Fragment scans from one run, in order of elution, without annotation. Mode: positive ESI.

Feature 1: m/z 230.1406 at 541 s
104.043[211]
122.071[151]
173.033[166]
190.900[253]
213.109[123]
230.142[1000]

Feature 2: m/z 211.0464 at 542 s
82.947[193]
139.063[108]
150.074[125]
152.004[531]
168.078[1000]
169.083[85]

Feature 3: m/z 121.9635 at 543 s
121.962[480]
122.068[1000]
122.096[700]

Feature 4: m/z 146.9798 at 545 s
87.017[50]
103.958[177]
104.047[294]
122.972[75]
123.963[979]
130.024[170]
130.048[61]
131.962[127]
146.980[1000]

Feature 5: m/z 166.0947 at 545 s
111.095[26]
124.086[281]
125.069[21]
151.018[44]
166.097[1000]

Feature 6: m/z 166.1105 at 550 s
124.087[1000]
125.071[118]
125.987[154]

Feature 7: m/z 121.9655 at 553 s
121.964[1000]
122.096[968]

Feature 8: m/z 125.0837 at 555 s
124.039[9]
124.087[1000]
125.085[216]

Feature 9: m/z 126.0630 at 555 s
125.049[20]
125.089[614]
125.140[16]
126.033[62]
126.067[1000]
126.092[24]
126.112[41]

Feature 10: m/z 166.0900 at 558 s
80.946[125]
124.089[1000]
125.103[281]
149.066[227]
151.017[349]

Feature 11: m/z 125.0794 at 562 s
107.059[1000]

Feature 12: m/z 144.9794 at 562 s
103.956[159]
104.046[270]
121.967[756]
122.965[62]
123.966[70]
129.036[60]
131.965[55]
144.982[1000]

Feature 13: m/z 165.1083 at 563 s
124.085[411]
125.079[28]
165.110[1000]

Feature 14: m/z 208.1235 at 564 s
148.086[781]
150.067[781]
165.115[1000]
166.093[562]
167.049[164]
168.082[466]

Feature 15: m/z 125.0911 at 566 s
124.040[13]
124.086[1000]
125.086[231]

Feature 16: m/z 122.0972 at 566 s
121.094[604]
121.966[973]
122.097[1000]
122.441[99]

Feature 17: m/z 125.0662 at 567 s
124.087[1000]
124.903[7]
125.086[130]

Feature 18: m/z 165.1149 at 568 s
124.087[1000]
148.087[109]
165.114[914]

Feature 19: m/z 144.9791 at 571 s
103.952[68]
104.043[94]
121.967[1000]
123.966[76]
129.030[67]
131.960[69]
144.982[810]

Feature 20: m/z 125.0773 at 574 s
85.038[152]
107.061[1000]

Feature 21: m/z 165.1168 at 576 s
81.043[420]
124.086[1000]
125.070[391]
148.085[355]

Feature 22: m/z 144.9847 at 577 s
85.041[45]
103.051[42]
103.957[110]
104.045[346]
121.967[991]
129.028[64]
131.960[70]
144.983[1000]

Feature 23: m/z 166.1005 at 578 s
124.089[144]
125.079[48]
136.053[44]
166.097[1000]

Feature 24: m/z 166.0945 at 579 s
123.042[38]
124.087[270]
125.086[62]
166.097[1000]

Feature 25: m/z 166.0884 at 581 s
83.057[437]
85.042[380]
124.084[1000]
125.069[582]

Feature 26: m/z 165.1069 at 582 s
96.922[394]
124.085[1000]
124.108[134]
125.067[315]

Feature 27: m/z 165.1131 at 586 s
121.084[443]
124.092[486]
125.082[295]
165.117[1000]

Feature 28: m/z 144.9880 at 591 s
104.046[122]
121.964[1000]

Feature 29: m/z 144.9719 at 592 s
103.951[102]
104.040[150]
121.965[1000]
122.080[50]

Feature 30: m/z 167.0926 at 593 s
125.083[1000]
149.058[179]

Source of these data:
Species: Homo sapiens
Instrument: maXis
Study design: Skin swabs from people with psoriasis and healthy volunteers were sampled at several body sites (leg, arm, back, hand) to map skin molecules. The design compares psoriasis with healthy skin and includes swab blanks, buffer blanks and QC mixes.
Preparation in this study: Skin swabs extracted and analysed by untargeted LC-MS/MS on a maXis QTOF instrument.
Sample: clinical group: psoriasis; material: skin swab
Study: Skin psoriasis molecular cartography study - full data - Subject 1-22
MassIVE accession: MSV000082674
